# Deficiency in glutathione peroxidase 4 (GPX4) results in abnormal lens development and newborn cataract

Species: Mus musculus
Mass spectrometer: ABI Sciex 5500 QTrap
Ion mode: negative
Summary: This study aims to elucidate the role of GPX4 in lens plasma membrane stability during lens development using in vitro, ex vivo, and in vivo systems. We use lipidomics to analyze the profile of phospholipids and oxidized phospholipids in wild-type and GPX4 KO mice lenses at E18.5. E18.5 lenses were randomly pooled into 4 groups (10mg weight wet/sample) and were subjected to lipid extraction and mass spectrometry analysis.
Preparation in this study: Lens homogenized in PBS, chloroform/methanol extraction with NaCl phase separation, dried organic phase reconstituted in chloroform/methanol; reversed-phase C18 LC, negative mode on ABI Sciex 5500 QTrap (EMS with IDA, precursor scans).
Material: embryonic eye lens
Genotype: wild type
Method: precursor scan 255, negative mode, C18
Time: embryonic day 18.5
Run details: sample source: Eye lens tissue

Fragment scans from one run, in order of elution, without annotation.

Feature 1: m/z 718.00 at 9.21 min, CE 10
over 25%: [717.91 697.98 677.84 597.89 577.87 513.90 505.95 419.92 402.03 380.97]

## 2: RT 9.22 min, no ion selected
over 25%: [805.00 777.93 718.90 659.00 575.50 439.00 384.33 367.33 358.33 340.83]

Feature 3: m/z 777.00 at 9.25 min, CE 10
over 25%: [776.88 756.82 716.84 592.85 552.90 532.91 512.90 510.90 358.95 329.01]

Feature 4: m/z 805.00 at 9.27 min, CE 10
over 25%: [804.85 764.82 744.84 716.86 680.80 620.95 600.84 500.91 498.97 402.95]

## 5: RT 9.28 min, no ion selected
over 25%: [910.00 779.19 719.00 558.25 433.32 409.33 396.84 389.00 379.00 358.88]

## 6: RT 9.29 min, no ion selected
over 25%: [805.37 791.00 778.92 718.60 635.40 520.50 443.07 358.09 339.00]
up to 25%: [542.50]

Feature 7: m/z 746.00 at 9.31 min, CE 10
over 25%: [745.89 727.85 685.89 601.93 541.94 493.90 481.92 475.95 458.11 311.93]

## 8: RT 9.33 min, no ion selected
over 25%: [778.50 437.00 418.87 387.17 358.69 338.93 323.00]
up to 25%: [892.57 804.20 744.69]

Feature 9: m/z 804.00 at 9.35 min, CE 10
over 25%: [744.36 699.85 506.25]
up to 25%: [763.85 623.93 599.88 582.19 535.94 397.05 281.19]

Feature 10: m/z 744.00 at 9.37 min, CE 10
over 25%: [743.91 723.88 703.87 683.87 663.87 603.86 519.90 499.85 415.96 314.00]

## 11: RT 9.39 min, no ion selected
over 25%: [804.55 778.07 418.68 398.74 387.10 378.89 358.14 343.50 339.00 322.60]

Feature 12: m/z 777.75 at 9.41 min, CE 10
over 25%: [777.85 737.87 717.39 677.86 657.87 591.85 573.92 549.92 420.99 388.89]

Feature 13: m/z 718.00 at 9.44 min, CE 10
over 25%: [717.89 697.88 617.92 489.95 476.01 473.95 380.95 375.08 360.94 316.96]

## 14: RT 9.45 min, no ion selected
over 25%: [804.50 778.71 591.00 428.67 385.07 359.09 339.00 314.80]
up to 25%: [490.00 379.31]

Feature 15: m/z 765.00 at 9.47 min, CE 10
over 25%: [764.85 744.81 704.85 664.87 644.97 596.99 580.93 560.91 540.99 536.84]

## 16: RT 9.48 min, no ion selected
over 25%: [910.56 806.21 779.03 718.32 583.29 426.69 413.67 399.14 358.11 340.29]

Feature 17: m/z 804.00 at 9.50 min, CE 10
over 25%: [803.93 744.37 580.00 480.18 255.23]
up to 25%: [663.86 599.78 559.85 431.00 281.21]

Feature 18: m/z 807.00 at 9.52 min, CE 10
over 25%: [806.82 746.95 662.87 562.86 560.96 542.92 491.15 455.06 422.91 352.94]

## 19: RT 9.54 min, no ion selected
over 25%: [804.78 778.91 406.27 399.05 358.15 343.93]
up to 25%: [911.00 438.88 314.00 310.00]

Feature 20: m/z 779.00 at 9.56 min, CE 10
over 25%: [778.86 758.84 719.37 638.88 554.90 550.93 534.90 494.85 480.16 454.95]

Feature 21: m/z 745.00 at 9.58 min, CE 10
over 25%: [744.87 724.84 704.94 664.88 644.91 624.85 620.95 580.91 540.96 345.05]

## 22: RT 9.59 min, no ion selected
over 25%: [805.12 778.89 733.60 644.50 401.77 387.80 359.04 322.00 302.44]
up to 25%: [418.94]

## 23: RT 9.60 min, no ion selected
over 25%: [805.33 778.67 571.00 515.62 494.33 458.00 420.75 359.00 346.00 302.55]

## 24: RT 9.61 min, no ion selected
over 25%: [795.50 777.76 743.75 637.27 568.50 462.43 399.40 379.00 373.50 358.77]

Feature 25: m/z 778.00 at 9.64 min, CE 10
over 25%: [777.84 718.33 601.93 568.80 547.88 513.96 486.00 480.17 399.99 255.21]

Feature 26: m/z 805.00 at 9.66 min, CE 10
over 25%: [805.32 804.83 764.92 744.89 620.89 578.91 472.82 464.89 304.98 255.26]

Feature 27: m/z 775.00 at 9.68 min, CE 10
over 25%: [774.87 754.87 590.90 570.92 567.03 550.88 530.89 528.91 520.88 476.95]

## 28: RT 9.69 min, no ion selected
over 25%: [778.21 637.57 417.50 405.14 400.07 358.26 340.95 321.58]
up to 25%: [804.12 744.70]

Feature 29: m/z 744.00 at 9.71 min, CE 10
over 25%: [743.86 723.90 703.89 633.64 577.92 559.90 404.94 367.97 363.14 298.98]

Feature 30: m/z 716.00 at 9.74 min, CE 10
over 25%: [715.91 695.92 675.89 635.93 555.94 471.91 439.98 402.03 345.00 337.81]

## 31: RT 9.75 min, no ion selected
over 25%: [806.18 778.68 630.25 469.20 358.60 322.71]
up to 25%: [506.57 475.57 387.43 339.38]

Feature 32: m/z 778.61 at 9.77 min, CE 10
over 25%: [778.87 758.83 738.88 718.56 718.35 605.24 483.05 480.27 393.25 255.24]

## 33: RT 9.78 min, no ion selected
over 25%: [805.10 778.78 552.13 509.50 418.71 380.43 369.00 358.96 342.71 314.58]

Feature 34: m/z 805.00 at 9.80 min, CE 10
over 25%: [804.83 764.92 744.40 576.91 500.92 431.02 428.91 397.04 340.92 222.99]

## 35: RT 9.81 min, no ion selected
over 25%: [778.96 418.91 410.60 391.10 358.95 301.50]
up to 25%: [806.12 759.25 398.25 323.31]

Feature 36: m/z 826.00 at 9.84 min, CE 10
over 25%: [825.75 785.92 703.92 650.90 601.87 559.95 537.87 478.95 461.99 306.00]

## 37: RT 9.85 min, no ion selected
over 25%: [779.50 718.00 470.75 426.40 377.00 359.25 319.00 314.20]
up to 25%: [744.85 445.71]

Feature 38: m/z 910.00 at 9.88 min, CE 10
over 25%: [909.80 829.85 725.91 347.00 325.92 312.31 191.03 171.03 153.03 143.00]

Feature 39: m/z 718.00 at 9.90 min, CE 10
over 25%: [718.39 717.90 697.92 677.89 557.90 513.95 493.91 342.00 313.27 312.26]

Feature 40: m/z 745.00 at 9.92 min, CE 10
over 25%: [744.87 724.99 584.84 574.97 521.04 460.87 440.91 373.12]
up to 25%: [658.79 560.91]

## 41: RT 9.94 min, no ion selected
over 25%: [805.07 600.14 580.33 531.95 491.36 443.82 358.92 340.00 322.27 303.20]

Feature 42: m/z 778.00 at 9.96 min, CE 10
over 25%: [777.85 757.86 718.32 717.90 613.85 523.95 505.88 480.22 452.82 255.25]

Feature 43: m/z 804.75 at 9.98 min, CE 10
over 25%: [804.86 744.36 664.89 614.83 596.89 480.25 470.89 323.04 281.20 255.21]

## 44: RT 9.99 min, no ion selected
over 25%: [719.00 538.29 400.04 386.40 358.84 342.60 303.14]
up to 25%: [862.25 758.00 324.00]

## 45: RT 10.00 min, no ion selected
over 25%: [805.11 777.18 580.53 544.57 440.50 358.18]
up to 25%: [750.46 520.25 447.00 402.71]

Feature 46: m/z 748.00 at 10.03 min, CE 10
over 25%: [747.90 707.85 667.87 647.87 603.87 543.83 523.87 404.02 368.10]
up to 25%: [414.04]

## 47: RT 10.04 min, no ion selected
over 25%: [805.22 778.96 717.50 531.25 499.07 492.35 384.00 358.47 321.40]
up to 25%: [543.00]

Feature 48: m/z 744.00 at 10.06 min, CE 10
over 25%: [743.85 703.84 663.96 643.84 617.84 603.97 519.89 384.98 361.99 342.93]

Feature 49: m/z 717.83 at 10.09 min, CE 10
over 25%: [717.92 677.82 657.86 637.86 553.92 475.01 465.90 406.01 388.95 316.95]

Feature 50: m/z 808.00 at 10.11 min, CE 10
over 25%: [807.87 768.00 707.94 586.07 499.89 495.97 389.31 379.93 349.94 303.06]

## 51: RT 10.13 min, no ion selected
over 25%: [804.76 779.00 425.15 359.00 343.11 320.70]
up to 25%: [718.88 399.33 339.00 315.09]

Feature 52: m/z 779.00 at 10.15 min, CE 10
over 25%: [778.80 758.94 738.92 678.85 658.91 594.89 574.90 534.99 532.96 530.85]

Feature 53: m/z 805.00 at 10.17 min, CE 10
over 25%: [804.81 784.86 764.84 744.89 684.95 620.96 600.91 578.96 500.87 281.19]

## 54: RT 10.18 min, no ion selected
over 25%: [805.45 778.77 718.36 471.25 359.21 354.60 337.62 322.25 315.30]
up to 25%: [479.31]

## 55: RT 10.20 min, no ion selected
over 25%: [804.85 778.87 532.26 418.64 380.23 359.10 339.27 319.50 314.95 301.15]

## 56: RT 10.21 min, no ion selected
over 25%: [805.83 778.58 744.71 532.56 423.75 359.04]
up to 25%: [380.27 339.14 322.69 302.17]

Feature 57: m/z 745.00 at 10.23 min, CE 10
over 25%: [744.85 724.88 704.84 664.88 560.85 556.88 520.97 434.92 386.99]
up to 25%: [604.87]

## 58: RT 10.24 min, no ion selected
over 25%: [899.00 804.10 778.82 751.57 745.00 530.00 419.09 388.33 358.68 323.12]

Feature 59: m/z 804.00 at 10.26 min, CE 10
over 25%: [803.84 744.37 659.84 637.82 583.85 537.89 531.85 506.24 281.24 148.02]

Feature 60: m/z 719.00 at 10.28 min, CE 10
over 25%: [718.89 638.90 598.89 558.86 514.90 508.90 456.94 427.03 394.92 384.90]
